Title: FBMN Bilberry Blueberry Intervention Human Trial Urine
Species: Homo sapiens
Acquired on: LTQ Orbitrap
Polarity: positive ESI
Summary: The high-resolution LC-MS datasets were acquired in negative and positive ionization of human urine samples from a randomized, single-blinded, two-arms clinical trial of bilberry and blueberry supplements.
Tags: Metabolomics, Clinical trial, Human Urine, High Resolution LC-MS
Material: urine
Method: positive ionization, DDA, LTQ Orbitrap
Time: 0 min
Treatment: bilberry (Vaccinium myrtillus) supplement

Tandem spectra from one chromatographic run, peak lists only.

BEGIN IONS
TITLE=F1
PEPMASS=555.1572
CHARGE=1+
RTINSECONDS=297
143.028 4
192.224 2
262.769 4
330.148 12
341.394 14
343.204 4
354.180 41
467.141 8
474.914 4
475.199 100
END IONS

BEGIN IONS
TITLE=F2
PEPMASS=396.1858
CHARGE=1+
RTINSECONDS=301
143.022 14
167.106 17
192.224 15
192.244 14
273.116 14
332.190 20
341.354 45
343.137 20
343.194 14
361.148 100
END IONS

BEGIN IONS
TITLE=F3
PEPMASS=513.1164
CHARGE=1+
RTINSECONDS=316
143.026 15
258.100 92
262.748 16
318.002 10
337.084 100
341.330 10
341.386 45
343.182 16
467.106 28
474.912 13
END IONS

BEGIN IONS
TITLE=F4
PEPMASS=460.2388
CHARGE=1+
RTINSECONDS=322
177.112 29
222.141 12
266.169 13
310.195 15
341.371 34
354.219 15
372.231 29
397.203 26
416.255 33
443.211 100
END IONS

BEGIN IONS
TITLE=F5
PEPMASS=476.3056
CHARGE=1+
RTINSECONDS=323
143.041 5
191.777 6
262.751 5
307.693 4
341.301 3
341.365 17
343.185 5
459.279 100
467.053 3
467.114 10
END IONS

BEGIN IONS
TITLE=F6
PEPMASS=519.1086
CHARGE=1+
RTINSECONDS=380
173.056 5
246.057 28
247.065 100
326.051 6
341.392 12
353.175 6
397.293 7
423.094 5
467.135 8
480.709 9
END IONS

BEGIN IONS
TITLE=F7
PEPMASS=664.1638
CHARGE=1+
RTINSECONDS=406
262.757 10
309.053 100
321.084 8
341.406 34
343.191 11
353.183 8
467.120 20
474.927 8
488.129 9
572.103 22
END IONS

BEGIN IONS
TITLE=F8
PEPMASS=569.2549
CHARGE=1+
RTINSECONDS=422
159.029 19
191.770 9
261.059 12
262.756 10
317.049 63
335.060 37
341.379 36
343.190 12
353.071 100
467.119 22
END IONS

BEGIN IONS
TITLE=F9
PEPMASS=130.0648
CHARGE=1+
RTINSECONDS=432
53.907 14
53.919 22
53.924 13
53.946 14
53.956 7
53.973 10
53.984 10
53.995 8
54.007 7
84.044 100
END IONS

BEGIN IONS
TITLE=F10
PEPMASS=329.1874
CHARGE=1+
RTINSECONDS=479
143.034 16
148.072 57
191.768 15
204.099 100
257.161 19
262.746 9
293.190 10
307.681 10
311.200 30
314.077 9
END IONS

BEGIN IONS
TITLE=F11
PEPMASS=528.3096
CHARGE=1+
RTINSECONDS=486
143.042 11
191.779 11
255.210 100
281.225 31
299.237 30
341.357 38
449.254 13
457.257 15
467.085 24
475.269 43
END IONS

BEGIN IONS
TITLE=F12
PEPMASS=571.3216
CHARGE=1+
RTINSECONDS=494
281.225 25
299.237 81
317.247 62
341.402 58
442.262 61
457.256 37
467.115 36
475.267 70
493.278 75
511.289 100
END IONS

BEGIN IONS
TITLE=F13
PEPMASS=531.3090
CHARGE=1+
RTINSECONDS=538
143.030 15
225.183 10
262.749 12
307.672 12
309.206 100
341.377 9
343.184 13
354.264 22
402.269 16
467.108 26
END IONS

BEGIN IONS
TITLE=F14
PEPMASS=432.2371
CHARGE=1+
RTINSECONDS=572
128.832 6
128.886 7
143.030 9
168.151 5
262.737 8
281.102 7
307.673 6
341.372 30
343.166 8
387.179 100
END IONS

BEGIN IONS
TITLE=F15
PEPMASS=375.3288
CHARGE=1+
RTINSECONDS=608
109.100 3
128.882 3
143.025 4
170.977 2
211.205 23
262.735 4
313.237 100
317.882 2
343.167 4
353.182 3
END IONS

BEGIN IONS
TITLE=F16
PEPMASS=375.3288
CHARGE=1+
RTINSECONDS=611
128.884 4
143.031 5
211.205 23
262.746 5
313.237 100
317.985 3
318.036 3
318.173 3
341.417 3
343.175 4
END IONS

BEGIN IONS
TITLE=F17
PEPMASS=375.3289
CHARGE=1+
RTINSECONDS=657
128.858 11
128.869 10
143.036 10
191.772 13
211.205 23
262.734 10
313.237 100
318.128 8
341.424 36
343.161 11
END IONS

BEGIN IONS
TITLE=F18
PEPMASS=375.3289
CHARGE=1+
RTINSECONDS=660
128.853 8
143.041 12
191.777 17
211.205 29
262.750 12
307.692 9
313.237 100
341.277 8
341.385 29
343.186 11
END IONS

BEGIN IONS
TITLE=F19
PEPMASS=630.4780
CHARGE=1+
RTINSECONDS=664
243.232 5
262.747 4
287.257 6
341.403 17
459.283 7
467.101 10
474.907 4
569.433 6
572.116 11
613.451 100
END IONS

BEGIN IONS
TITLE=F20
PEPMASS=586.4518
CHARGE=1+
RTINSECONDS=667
243.234 6
262.756 6
318.047 6
318.249 5
341.407 5
415.253 9
467.118 16
474.927 7
569.424 100
572.107 17
END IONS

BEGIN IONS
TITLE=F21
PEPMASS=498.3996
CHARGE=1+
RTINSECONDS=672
128.838 8
128.888 5
143.028 12
262.736 9
307.665 5
341.388 5
343.164 10
467.082 19
474.936 8
481.372 100
END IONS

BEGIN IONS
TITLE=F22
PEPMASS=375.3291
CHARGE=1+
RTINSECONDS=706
128.841 11
128.859 10
128.913 10
143.029 15
211.206 21
262.749 13
313.237 100
318.146 12
343.182 12
353.190 9
END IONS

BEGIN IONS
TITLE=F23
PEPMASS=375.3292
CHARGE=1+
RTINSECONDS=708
128.825 14
128.866 9
128.877 10
143.033 15
211.205 29
262.752 14
313.237 100
318.079 10
318.305 8
343.187 12
END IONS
